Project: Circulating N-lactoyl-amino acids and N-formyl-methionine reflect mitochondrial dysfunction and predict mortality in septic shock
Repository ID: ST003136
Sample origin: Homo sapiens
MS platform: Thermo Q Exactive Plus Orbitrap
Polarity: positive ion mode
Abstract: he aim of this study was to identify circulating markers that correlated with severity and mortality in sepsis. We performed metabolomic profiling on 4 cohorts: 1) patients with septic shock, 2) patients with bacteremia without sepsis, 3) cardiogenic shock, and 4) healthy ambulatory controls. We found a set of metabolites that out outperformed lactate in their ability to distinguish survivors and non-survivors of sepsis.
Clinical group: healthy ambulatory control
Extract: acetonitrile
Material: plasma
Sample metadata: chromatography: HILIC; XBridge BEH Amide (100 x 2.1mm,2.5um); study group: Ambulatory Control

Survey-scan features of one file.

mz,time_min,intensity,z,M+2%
387.151,6.91,8.0e4,-,-
357.233,6.91,7.6e4,-,-
188.092,6.91,6.6e4,-,-
406.145,6.91,6.5e4,-,-
131.118,6.91,6.3e4,-,-
638.100,6.91,6.1e4,-,-
172.133,6.91,5.3e4,-,-
219.098,6.91,4.9e4,-,-
275.094,6.91,4.5e4,-,-
315.095,6.93,7.1e5,-,-
88.076,6.93,4.5e5,-,-
375.008,6.93,4.3e5,-,-
342.189,6.93,3.1e5,-,-
451.203,6.93,2.2e5,1,-
667.099,6.93,2.0e5,-,-
344.014,6.93,1.4e5,-,-
278.162,6.93,8.8e4,-,-
203.103,6.93,8.6e4,-,-
390.982,6.93,8.0e4,-,-
152.071,6.93,6.6e4,-,-
959.190,6.93,6.2e4,-,-
457.011,6.93,5.9e4,-,-
329.096,6.93,4.2e4,-,-
290.106,6.93,4.1e4,-,-
74.096,6.95,2.7e5,-,-
124.087,6.95,2.6e5,-,-
315.045,6.95,1.1e5,-,-
129.102,6.95,1.1e5,-,-
192.106,6.95,9.8e4,-,-
290.269,6.95,4.5e4,-,-
80.050,6.97,4.0e5,-,-
522.203,6.97,3.5e5,1,-
337.143,6.97,3.3e5,-,-
527.158,6.97,2.3e5,-,-
90.055,6.97,1.3e5,-,-
338.065,6.97,9.4e4,-,-
325.113,6.97,9.2e4,-,-
300.167,6.97,8.8e4,-,-
214.032,6.97,8.7e4,-,-
315.121,6.97,8.6e4,-,-
312.050,6.97,7.9e4,-,-
85.028,6.97,6.3e4,-,-
651.134,6.97,6.2e4,-,-
329.005,6.97,6.2e4,-,-
106.050,6.97,6.1e4,-,-
277.139,6.97,5.8e4,-,-
370.999,6.97,5.6e4,-,-
232.140,6.97,5.5e4,-,-
682.063,6.97,5.3e4,-,-
727.029,6.97,4.2e4,-,-
93.065,6.99,1.7e5,-,-
396.990,6.99,1.3e5,-,-
689.082,6.99,9.5e4,-,-
98.071,6.99,8.7e4,-,-
171.076,6.99,7.4e4,-,-
359.044,7.01,2.9e5,-,-
239.139,7.01,1.7e5,-,-
332.193,7.01,1.5e5,-,-
408.180,7.01,8.6e4,-,-
302.020,7.01,8.4e4,-,-
353.036,7.01,8.0e4,-,-
381.026,7.01,6.8e4,-,-
698.029,7.01,6.6e4,-,-
88.022,7.01,4.6e4,-,-
114.092,7.03,5.3e5,-,-
347.017,7.03,2.4e5,-,-
133.061,7.03,8.7e4,-,-
182.081,7.03,7.9e4,-,-
429.023,7.03,7.3e4,-,-
194.103,7.03,6.2e4,-,-
154.061,7.03,5.8e4,-,-
108.056,7.03,5.2e4,-,-
451.005,7.03,5.2e4,-,-
191.103,7.05,1.1e6,-,-
219.134,7.05,3.1e5,-,-
247.140,7.05,2.6e5,-,-
367.992,7.05,2.2e5,-,-
255.047,7.05,1.3e5,-,-
215.016,7.05,1.1e5,-,-
255.134,7.05,1.1e5,-,-
198.037,7.05,8.4e4,-,-
211.069,7.05,6.3e4,-,-
261.077,7.05,4.3e4,-,-
291.155,7.07,7.4e5,1,-
297.175,7.07,4.3e5,-,-
124.087,7.07,2.9e5,-,-
176.103,7.07,2.7e5,-,-
571.069,7.07,2.4e5,1,-
196.010,7.07,2.0e5,-,-
314.182,7.07,1.9e5,-,-
593.050,7.07,1.4e5,-,-
331.147,7.07,1.3e5,-,-
84.081,7.07,1.2e5,-,-
120.011,7.07,1.1e5,-,-
193.010,7.07,1.1e5,-,-
151.984,7.07,9.0e4,-,-
577.086,7.07,9.0e4,-,-
218.109,7.07,8.9e4,-,-
615.033,7.07,8.7e4,-,-
136.062,7.07,8.4e4,-,-
586.033,7.07,6.6e4,-,-
386.124,7.07,6.4e4,-,-
227.064,7.07,6.2e4,-,-
273.144,7.07,5.8e4,-,-
289.072,7.07,5.7e4,-,-
189.124,7.07,5.0e4,-,-
637.014,7.07,4.9e4,-,-
204.098,7.07,4.6e4,-,-
74.024,7.07,4.5e4,-,-
134.027,7.07,4.5e4,-,-
277.029,7.07,4.4e4,-,-
284.995,7.09,4.7e5,1,-
171.096,7.09,2.2e5,-,-
257.074,7.09,1.9e5,-,-
224.095,7.09,1.0e5,-,-
300.969,7.09,8.8e4,-,-
81.045,7.09,8.5e4,-,-
132.077,7.09,6.9e4,-,-
318.130,7.09,6.2e4,-,-
177.999,7.09,6.1e4,-,-
122.027,7.09,5.8e4,-,-
608.015,7.09,4.9e4,-,-
288.088,7.09,4.5e4,-,-
249.145,7.09,4.4e4,-,-
525.019,7.09,4.4e4,-,-
359.125,7.11,1.7e5,1,-
188.176,7.11,1.3e5,-,-
177.123,7.11,9.8e4,-,-
304.162,7.11,7.4e4,-,-
322.077,7.11,6.9e4,-,-
599.068,7.11,4.7e4,-,-
402.098,7.11,4.3e4,-,-
82.053,7.13,4.4e4,-,-
336.009,7.13,4.3e4,-,-
156.070,7.15,6.9e4,-,-
501.199,7.15,4.8e4,-,-
286.991,7.15,4.2e4,-,-
233.150,7.17,5.9e5,1,-
204.134,7.17,3.8e5,1,-
144.102,7.17,7.8e4,-,-
211.108,7.17,4.9e4,-,-
320.035,7.17,4.1e4,-,-
226.116,7.19,2.1e5,-,-
242.090,7.19,1.4e5,-,-
199.069,7.19,5.8e4,-,-
302.135,7.21,3.5e5,1,-
169.058,7.21,2.2e5,-,-
306.977,7.21,1.6e5,-,-
185.033,7.21,1.0e5,-,-
157.074,7.21,8.5e4,-,-
322.951,7.21,4.2e4,-,-
205.118,7.23,1.4e5,-,-
430.162,7.23,1.1e5,1,-
370.074,7.23,9.6e4,-,-
375.099,7.23,9.3e4,-,-
198.085,7.23,6.3e4,-,-
155.043,7.23,6.0e4,-,-
263.056,7.23,5.9e4,-,-
214.059,7.23,4.3e4,-,-
196.118,7.25,3.3e5,1,-
298.138,7.25,7.4e4,-,-
314.112,7.25,4.2e4,-,-
206.056,7.28,1.3e5,-,-
281.049,7.28,7.9e4,-,-
262.051,7.28,6.3e4,-,-
254.976,7.28,4.6e4,-,-
346.970,7.28,4.1e4,-,-
290.171,7.30,1.5e5,-,-
178.059,7.34,1.7e5,-,-
185.077,7.34,7.2e4,-,-
232.141,7.34,4.7e4,-,-
194.033,7.34,4.2e4,-,-
304.162,7.36,1.0e6,1,-
263.160,7.36,8.2e4,-,-
279.155,7.38,1.7e5,1,-
290.146,7.38,1.6e5,-,-
446.136,7.38,5.5e4,-,-
288.167,7.38,4.2e4,-,-
276.156,7.45,2.4e5,1,-
142.939,7.45,8.8e4,-,-
262.140,7.47,7.7e4,-,-
250.892,7.49,5.5e4,-,-
182.103,7.49,4.8e4,-,-
203.053,7.51,4.2e4,-,-
689.211,7.53,8.6e4,-,-
172.108,7.53,7.7e4,-,-
160.902,7.53,5.5e4,-,-
684.256,7.53,5.3e4,-,-
188.116,7.56,1.0e5,-,-
164.074,7.56,7.8e4,-,-
375.224,7.56,7.3e4,-,-
71.060,7.56,4.6e4,-,-
203.163,7.56,4.4e4,-,-
204.148,7.60,2.8e5,-,-
158.129,7.60,9.5e4,-,-
219.171,7.60,4.9e4,-,-
132.077,7.60,4.2e4,-,-
259.140,7.60,4.2e4,-,-
399.145,7.62,2.7e5,1,-
236.998,7.62,1.6e5,-,-
